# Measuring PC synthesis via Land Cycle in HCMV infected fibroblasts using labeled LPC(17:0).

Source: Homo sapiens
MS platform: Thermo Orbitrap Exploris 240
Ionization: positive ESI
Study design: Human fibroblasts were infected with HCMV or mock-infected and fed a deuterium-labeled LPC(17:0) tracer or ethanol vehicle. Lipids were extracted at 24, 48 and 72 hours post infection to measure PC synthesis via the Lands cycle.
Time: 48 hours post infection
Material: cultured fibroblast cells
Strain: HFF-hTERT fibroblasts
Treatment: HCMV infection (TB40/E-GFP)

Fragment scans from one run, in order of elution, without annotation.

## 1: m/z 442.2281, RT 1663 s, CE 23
52.9157:40; 104.8862:38; 105.9562:33; 185.0856:37; 228.9641:38; 298.2951:33; 351.1996:41; 409.3018:33; 416.9596:37; 428.5184:44; 434.7077:34; 436.0539:36; 442.2274:999

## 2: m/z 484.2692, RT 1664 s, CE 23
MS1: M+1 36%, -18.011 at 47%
353.9255:82; 395.3438:85; 467.3584:144; 484.2750:999

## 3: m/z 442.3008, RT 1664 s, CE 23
105.9690:40; 145.0358:34; 159.2017:38; 228.9601:40; 369.3690:37; 442.3003:999

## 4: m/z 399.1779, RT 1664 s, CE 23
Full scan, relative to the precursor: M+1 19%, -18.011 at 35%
71.9521:6; 99.0234:6; 116.1070:10; 134.1115:7; 134.1177:17; 284.3211:6; 326.0278:6; 380.3530:11; 399.1776:999

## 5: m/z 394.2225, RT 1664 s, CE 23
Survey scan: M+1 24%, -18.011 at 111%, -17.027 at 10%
56.9597:719; 58.0109:999; 129.1466:799; 189.1310:811; 248.1141:725; 271.9229:765; 352.6881:785

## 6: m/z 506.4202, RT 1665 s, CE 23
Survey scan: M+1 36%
88.9780:845; 103.8510:620; 228.9668:999; 272.8003:803; 344.8652:795; 388.9742:706

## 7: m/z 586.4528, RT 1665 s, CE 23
87.0841:465; 88.1165:463; 89.0598:801; 92.1218:452; 118.8440:623; 133.0862:999; 139.0456:563; 152.8048:459; 215.9631:484; 226.2841:457; 250.0089:544; 269.2049:577; 324.1601:488

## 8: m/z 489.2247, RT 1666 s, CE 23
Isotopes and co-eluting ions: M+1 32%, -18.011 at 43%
98.1321:17; 108.0348:17; 120.0885:16; 171.8013:20; 228.9572:20; 228.9694:29; 377.1876:42; 381.1460:18; 433.2507:45; 489.2249:999

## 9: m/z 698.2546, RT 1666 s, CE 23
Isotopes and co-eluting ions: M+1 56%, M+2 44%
140.9545:520; 151.8379:512; 202.0893:813; 202.8731:473; 295.1036:999; 604.3356:599

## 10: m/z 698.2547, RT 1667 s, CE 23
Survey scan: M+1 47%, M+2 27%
82.5879:734; 88.2302:759; 97.7420:802; 109.5146:952; 178.6569:767; 204.6580:858; 295.1049:999; 310.1067:858; 523.0721:913

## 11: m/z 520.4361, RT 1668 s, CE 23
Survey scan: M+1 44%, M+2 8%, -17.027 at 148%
56.0775:880; 68.0321:835; 102.8683:956; 141.0170:904; 267.2213:999; 276.8871:921; 311.3558:883

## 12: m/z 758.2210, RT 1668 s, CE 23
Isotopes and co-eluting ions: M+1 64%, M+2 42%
149.0453:135; 167.0558:131; 184.0731:66; 221.0847:152; 225.0434:106; 239.0951:170; 281.0513:263; 295.1035:56; 299.0616:999; 355.0697:381; 359.0284:336; 415.0372:380; 429.0888:613; 503.1076:500

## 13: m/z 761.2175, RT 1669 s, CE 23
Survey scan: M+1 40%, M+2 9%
80.9477:184; 82.9536:152; 168.8852:166; 184.0739:999; 202.0892:334; 228.9675:231; 299.0604:224; 301.0607:180; 358.0684:161; 431.0871:284; 506.1078:288

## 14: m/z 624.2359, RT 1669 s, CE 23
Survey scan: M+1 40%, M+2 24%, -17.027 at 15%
88.9784:999; 100.1341:837; 113.8604:954; 120.1043:939; 199.0674:938; 228.9682:880; 423.1523:957; 465.8179:880

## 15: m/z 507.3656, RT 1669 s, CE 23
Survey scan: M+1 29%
107.8755:10; 129.8786:9; 179.1466:8; 223.0269:9; 228.9682:14; 454.3100:10; 507.3651:999

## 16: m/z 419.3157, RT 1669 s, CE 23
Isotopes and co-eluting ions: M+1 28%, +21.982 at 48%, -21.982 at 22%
64.9407:730; 82.0925:673; 114.8545:701; 133.9465:699; 169.1980:602; 178.0119:662; 196.1116:665; 228.9706:900; 256.9850:769; 286.9713:685; 303.9107:706; 349.1476:772; 363.1714:999

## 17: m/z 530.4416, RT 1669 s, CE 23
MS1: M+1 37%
70.0776:662; 88.9784:999; 91.8667:805; 263.8216:912; 270.1471:732; 282.9910:697

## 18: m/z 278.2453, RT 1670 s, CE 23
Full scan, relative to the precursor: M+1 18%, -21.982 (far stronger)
74.9372:256; 167.0179:279; 228.9664:339; 278.2458:999

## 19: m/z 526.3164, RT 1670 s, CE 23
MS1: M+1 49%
385.4446:888; 391.7792:857; 474.7557:999; 483.5023:825

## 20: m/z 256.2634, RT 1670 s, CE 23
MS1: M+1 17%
256.2632:999

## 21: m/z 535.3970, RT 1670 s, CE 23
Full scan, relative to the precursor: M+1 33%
128.1142:46; 159.9597:52; 228.9671:97; 462.1273:55; 535.3957:999

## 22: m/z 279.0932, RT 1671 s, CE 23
141.0797:49; 146.8331:47; 149.0232:82; 175.0817:42; 192.8797:48; 198.8307:48; 202.0778:250; 218.1607:48; 279.0932:999

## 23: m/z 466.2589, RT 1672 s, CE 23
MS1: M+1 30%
51.9285:169; 60.0519:155; 66.0706:142; 168.8565:150; 202.0778:999; 203.0817:298

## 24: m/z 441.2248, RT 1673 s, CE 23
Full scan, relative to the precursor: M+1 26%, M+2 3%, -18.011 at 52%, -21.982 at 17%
58.9219:19; 145.1354:14; 182.8138:16; 202.0778:86; 228.9646:30; 377.8816:20; 441.2245:999

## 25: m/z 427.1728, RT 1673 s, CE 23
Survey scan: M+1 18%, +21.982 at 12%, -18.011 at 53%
57.0688:77; 102.0377:71; 172.8192:70; 190.1381:67; 202.0778:375; 241.2360:74; 427.1722:999

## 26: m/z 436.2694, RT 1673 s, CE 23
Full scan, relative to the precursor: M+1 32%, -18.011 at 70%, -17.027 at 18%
55.0380:786; 160.1148:672; 200.9527:663; 228.9700:999

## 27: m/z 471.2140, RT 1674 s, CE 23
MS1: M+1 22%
90.8838:96; 97.1296:103; 297.8692:93; 318.1069:90; 340.6800:91; 340.7112:107; 432.0464:108; 471.2142:999

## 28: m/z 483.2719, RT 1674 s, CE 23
136.1531:913; 230.0709:997; 245.2497:969; 387.3672:999

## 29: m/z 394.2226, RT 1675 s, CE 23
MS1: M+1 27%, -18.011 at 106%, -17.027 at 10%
77.9864:856; 84.9600:806; 182.0730:922; 228.9644:999; 285.7430:857

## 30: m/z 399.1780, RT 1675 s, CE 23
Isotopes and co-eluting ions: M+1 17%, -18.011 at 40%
54.0317:9; 75.0443:9; 88.9781:10; 89.9811:10; 116.1069:11; 149.1888:11; 399.1777:999

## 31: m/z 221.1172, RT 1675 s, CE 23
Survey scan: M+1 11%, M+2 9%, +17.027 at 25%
90.9768:193; 108.9380:56; 130.0959:47; 221.1172:999

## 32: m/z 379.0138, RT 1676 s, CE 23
81.7308:853; 85.0371:969; 91.7026:999; 207.3869:923; 262.4946:806; 377.1562:865

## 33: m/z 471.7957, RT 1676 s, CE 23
63.7075:920; 65.7946:874; 67.6922:836; 82.9954:912; 110.2487:999; 172.6511:844; 211.5210:741

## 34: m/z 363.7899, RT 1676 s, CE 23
82.9654:860; 86.9580:863; 220.0790:999; 310.3687:959

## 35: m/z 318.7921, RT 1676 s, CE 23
51.5308:822; 51.6448:813; 52.3016:812; 86.2088:773; 90.5729:867; 92.9650:833; 137.6504:830; 201.6795:873; 228.9613:999

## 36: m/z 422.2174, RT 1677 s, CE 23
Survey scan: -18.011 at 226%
69.9305:587; 70.0693:716; 76.0053:608; 88.9783:578; 241.0939:570; 274.0421:656; 353.3069:660; 363.7896:999; 418.0110:715

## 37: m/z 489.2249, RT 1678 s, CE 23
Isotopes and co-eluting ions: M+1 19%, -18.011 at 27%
52.1643:39; 63.5678:35; 65.2306:34; 157.1924:35; 209.0232:43; 489.2250:999

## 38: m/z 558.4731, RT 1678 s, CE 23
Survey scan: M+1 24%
98.8707:865; 163.1415:948; 291.9559:750; 337.1462:999

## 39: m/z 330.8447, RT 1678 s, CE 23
126.0383:746; 126.0451:867; 199.7980:999; 262.8993:838

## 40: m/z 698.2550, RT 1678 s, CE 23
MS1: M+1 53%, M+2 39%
160.1593:472; 223.1774:481; 228.9634:999; 228.9764:559; 295.1040:525; 546.9459:527; 633.0439:460

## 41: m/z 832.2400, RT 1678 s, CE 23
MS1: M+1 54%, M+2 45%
221.0849:136; 229.1881:88; 239.0954:152; 281.0512:121; 299.0619:331; 338.7055:87; 355.0697:999; 415.0369:183; 429.0896:122; 503.1075:142; 618.5804:87; 676.6047:84; 737.8695:90; 784.9426:99

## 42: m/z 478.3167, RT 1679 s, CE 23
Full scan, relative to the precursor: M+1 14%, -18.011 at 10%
64.9990:645; 137.8192:613; 202.0894:999; 202.7757:550; 228.9700:854

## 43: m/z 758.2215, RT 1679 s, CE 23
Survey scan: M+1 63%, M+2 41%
221.0847:213; 225.0431:99; 239.0949:128; 281.0513:364; 295.1033:84; 299.0618:999; 341.0170:77; 355.0705:488; 359.0282:445; 369.1229:73; 415.0366:417; 429.0880:575; 503.1072:606; 758.2261:85

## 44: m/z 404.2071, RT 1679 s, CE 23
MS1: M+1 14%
68.9978:879; 73.9734:829; 79.0857:827; 91.0874:999; 92.0718:790; 150.8249:851; 199.9136:785; 228.9698:898

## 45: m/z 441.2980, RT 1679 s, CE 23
99.0225:106; 129.1056:96; 228.9647:130; 248.8758:94; 265.2583:101; 430.1199:105; 441.2965:999

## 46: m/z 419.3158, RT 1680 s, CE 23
68.9526:481; 102.1369:520; 202.0894:999; 228.9648:901; 245.7862:492

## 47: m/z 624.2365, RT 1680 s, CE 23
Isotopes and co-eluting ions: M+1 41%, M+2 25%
70.9656:860; 71.9384:741; 75.0184:745; 244.9060:717; 344.0384:707; 439.1713:707; 477.4279:999; 558.0024:728

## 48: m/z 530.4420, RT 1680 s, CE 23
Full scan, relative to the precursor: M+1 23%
57.8285:999; 64.7588:752; 67.1641:823; 75.2220:972; 103.8662:874; 112.2800:845; 130.4909:982; 153.4783:866; 228.9590:912; 279.2001:895

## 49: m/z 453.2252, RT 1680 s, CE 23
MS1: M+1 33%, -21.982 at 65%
75.9715:184; 78.0769:163; 97.9851:154; 453.2248:999

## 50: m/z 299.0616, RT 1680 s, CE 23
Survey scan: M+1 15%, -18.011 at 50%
117.9075:447; 137.0687:514; 225.1274:999; 299.0610:646

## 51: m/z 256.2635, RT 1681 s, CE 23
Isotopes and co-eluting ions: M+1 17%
256.2632:999

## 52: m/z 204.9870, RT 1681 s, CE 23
53.0630:178; 77.0945:202; 88.9783:215; 175.8337:159; 202.0894:278; 204.9873:999

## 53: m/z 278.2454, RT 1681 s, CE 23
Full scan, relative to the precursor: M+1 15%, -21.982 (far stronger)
56.8699:915; 65.9687:711; 105.1191:824; 121.5707:790; 144.4608:973; 152.3203:852; 154.4107:803; 156.4419:810; 166.5378:888; 224.3782:856; 240.5506:999

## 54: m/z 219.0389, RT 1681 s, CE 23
50.0631:97; 112.9280:101; 219.0387:999

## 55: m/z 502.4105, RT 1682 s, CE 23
88.9786:390; 202.0894:686; 281.0511:724; 299.0617:850; 415.0366:999; 466.5508:357

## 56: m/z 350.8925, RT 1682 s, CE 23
54.0724:753; 101.0933:764; 111.0462:745; 122.8558:783; 135.8320:802; 139.9701:766; 149.1672:999; 269.0387:836

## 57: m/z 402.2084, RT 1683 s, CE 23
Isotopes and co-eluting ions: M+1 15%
57.8082:679; 61.6126:700; 66.9404:696; 68.1162:644; 71.3067:676; 80.4045:703; 89.6925:670; 95.8437:628; 167.6358:713; 193.4096:709; 200.3746:627; 202.0894:999; 348.6573:703

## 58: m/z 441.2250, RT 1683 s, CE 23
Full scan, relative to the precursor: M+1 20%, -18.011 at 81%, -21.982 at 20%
85.0075:27; 95.8669:28; 117.8799:28; 155.1576:32; 343.3994:29; 441.2243:999

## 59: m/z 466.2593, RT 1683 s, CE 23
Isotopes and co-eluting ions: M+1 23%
78.9337:829; 184.8231:999; 387.0196:885

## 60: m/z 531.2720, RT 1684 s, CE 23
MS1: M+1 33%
107.0857:164; 202.0894:331; 329.7597:190; 531.2715:999

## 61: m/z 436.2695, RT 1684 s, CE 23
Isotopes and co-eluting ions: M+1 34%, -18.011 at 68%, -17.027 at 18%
88.9782:999; 110.1279:486; 207.1072:502; 208.2549:491; 267.1525:544; 288.1471:516; 303.8266:455

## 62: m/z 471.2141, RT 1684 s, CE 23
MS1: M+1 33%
55.5914:152; 77.3012:157; 114.5299:143; 120.9345:133; 156.1615:143; 156.4948:140; 471.2127:999

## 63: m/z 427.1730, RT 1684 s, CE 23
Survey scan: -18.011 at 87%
69.1021:100; 161.0404:126; 202.0894:189; 270.7479:120; 427.1718:999

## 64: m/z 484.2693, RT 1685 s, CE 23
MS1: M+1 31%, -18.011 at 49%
69.9823:316; 71.9492:207; 101.9183:210; 210.9829:235; 251.1882:231; 319.0009:217; 364.8748:229; 484.2744:999

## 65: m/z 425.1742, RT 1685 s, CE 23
94.8571:135; 100.9816:150; 228.9705:219; 425.1746:999

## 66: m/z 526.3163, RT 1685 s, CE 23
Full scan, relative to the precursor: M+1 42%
68.9825:783; 121.0133:752; 256.3174:862; 279.8942:793; 369.2436:848; 410.7365:999; 465.5533:803

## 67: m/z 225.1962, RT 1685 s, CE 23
52.6053:90; 52.8016:95; 54.3837:96; 63.4494:88; 100.2227:100; 146.6400:108; 156.5451:86; 225.1960:999

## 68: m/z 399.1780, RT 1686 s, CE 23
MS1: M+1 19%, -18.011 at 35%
61.0646:14; 77.0604:15; 80.0726:15; 111.9275:13; 399.1774:999

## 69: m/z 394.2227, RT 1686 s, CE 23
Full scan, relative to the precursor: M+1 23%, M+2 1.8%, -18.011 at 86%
60.9881:844; 69.9042:866; 73.8746:872; 83.9028:921; 88.9782:851; 175.0719:840; 210.0636:999; 239.8141:872

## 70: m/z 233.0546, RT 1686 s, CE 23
88.9783:190; 202.0658:159; 202.0894:170; 233.0541:999

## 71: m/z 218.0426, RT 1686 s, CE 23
68.0214:122; 77.9152:99; 190.9257:113; 202.0773:782; 218.0424:999

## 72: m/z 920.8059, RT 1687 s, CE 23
202.0773:999; 228.9647:640; 255.0266:205; 315.0485:219; 457.2229:210

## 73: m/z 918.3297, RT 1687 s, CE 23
155.9530:210; 202.0779:999; 213.8003:245; 233.8862:210; 368.1469:240; 413.1776:208

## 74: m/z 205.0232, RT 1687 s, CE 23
88.9782:204; 202.0775:664; 205.0233:999

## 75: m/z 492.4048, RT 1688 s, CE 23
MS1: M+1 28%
93.1096:424; 128.1255:412; 139.9890:380; 160.0956:382; 200.9782:424; 202.0779:999; 203.0805:413; 276.2386:415; 286.9884:387; 295.6924:401

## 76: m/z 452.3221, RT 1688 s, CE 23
63.9584:177; 88.9781:216; 92.1198:195; 103.1135:175; 202.0778:999

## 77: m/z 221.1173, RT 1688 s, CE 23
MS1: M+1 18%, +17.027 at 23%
56.0308:64; 64.0522:66; 90.9534:65; 90.9768:201; 163.2009:60; 180.8708:60; 200.8010:66; 202.0777:347; 221.1171:999

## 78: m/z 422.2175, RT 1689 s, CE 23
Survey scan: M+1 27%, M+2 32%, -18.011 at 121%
124.0218:258; 191.1917:256; 202.0778:999; 274.0711:232; 289.0551:253; 340.2650:244

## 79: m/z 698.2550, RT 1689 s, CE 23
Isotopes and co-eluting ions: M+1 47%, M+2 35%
80.9480:999; 123.9029:708; 128.0787:768; 137.9759:782; 215.2541:772; 221.0841:846; 331.2426:757; 411.1078:779; 459.4044:834; 490.8624:726; 504.8063:826; 576.4013:838; 650.5314:744

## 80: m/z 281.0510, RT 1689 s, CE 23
52.9088:269; 106.9615:281; 281.0522:999

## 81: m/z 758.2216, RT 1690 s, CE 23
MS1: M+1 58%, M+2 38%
149.0453:89; 167.0557:133; 221.0847:198; 239.0950:177; 281.0508:353; 299.0615:999; 299.0816:80; 341.0186:159; 355.0705:518; 359.0282:350; 415.0363:479; 429.0887:537; 503.1063:469; 758.2216:86

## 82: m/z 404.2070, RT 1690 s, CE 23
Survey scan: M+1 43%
52.9543:510; 93.9495:480; 135.8750:475; 153.8315:526; 187.0030:513; 188.1611:487; 196.1401:476; 202.0894:999; 228.9634:545; 241.2901:478; 258.9168:712; 288.8880:527; 361.0348:505; 393.3098:547

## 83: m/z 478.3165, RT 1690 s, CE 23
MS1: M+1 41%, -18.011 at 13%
55.4645:896; 89.5986:743; 106.6915:780; 109.9119:766; 138.4322:817; 174.2497:820; 344.1347:999

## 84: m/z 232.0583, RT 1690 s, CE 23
51.9194:116; 91.0462:136; 92.9586:113; 232.0581:999

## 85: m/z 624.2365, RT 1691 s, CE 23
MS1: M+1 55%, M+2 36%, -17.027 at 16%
161.8160:879; 199.1046:903; 228.9704:919; 436.3943:999; 554.6628:867

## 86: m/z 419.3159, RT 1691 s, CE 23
94.9907:892; 233.8478:967; 325.6852:874; 369.8587:816; 381.2749:999

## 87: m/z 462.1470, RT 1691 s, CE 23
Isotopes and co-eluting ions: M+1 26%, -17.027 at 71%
65.9241:817; 94.0646:859; 141.0128:999; 382.6605:836

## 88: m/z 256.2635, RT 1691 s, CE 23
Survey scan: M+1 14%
256.2633:999

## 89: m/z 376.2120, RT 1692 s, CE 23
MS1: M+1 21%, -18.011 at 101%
59.0851:669; 65.0589:603; 88.8679:533; 88.9782:999; 96.9282:560; 106.8891:557; 113.0849:678; 147.0329:618; 196.1678:608; 228.9585:739; 228.9711:998; 237.2854:540; 344.3832:638

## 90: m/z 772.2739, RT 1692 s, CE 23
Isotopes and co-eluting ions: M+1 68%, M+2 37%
202.0892:999; 228.9722:884; 248.9864:756; 283.2103:821; 283.9624:875; 376.7310:791; 433.4158:758; 533.9376:793

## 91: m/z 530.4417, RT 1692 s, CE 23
90.0038:776; 134.8398:870; 276.2242:846; 388.3889:874; 463.0978:886; 467.8756:973; 474.7893:928; 516.0646:999
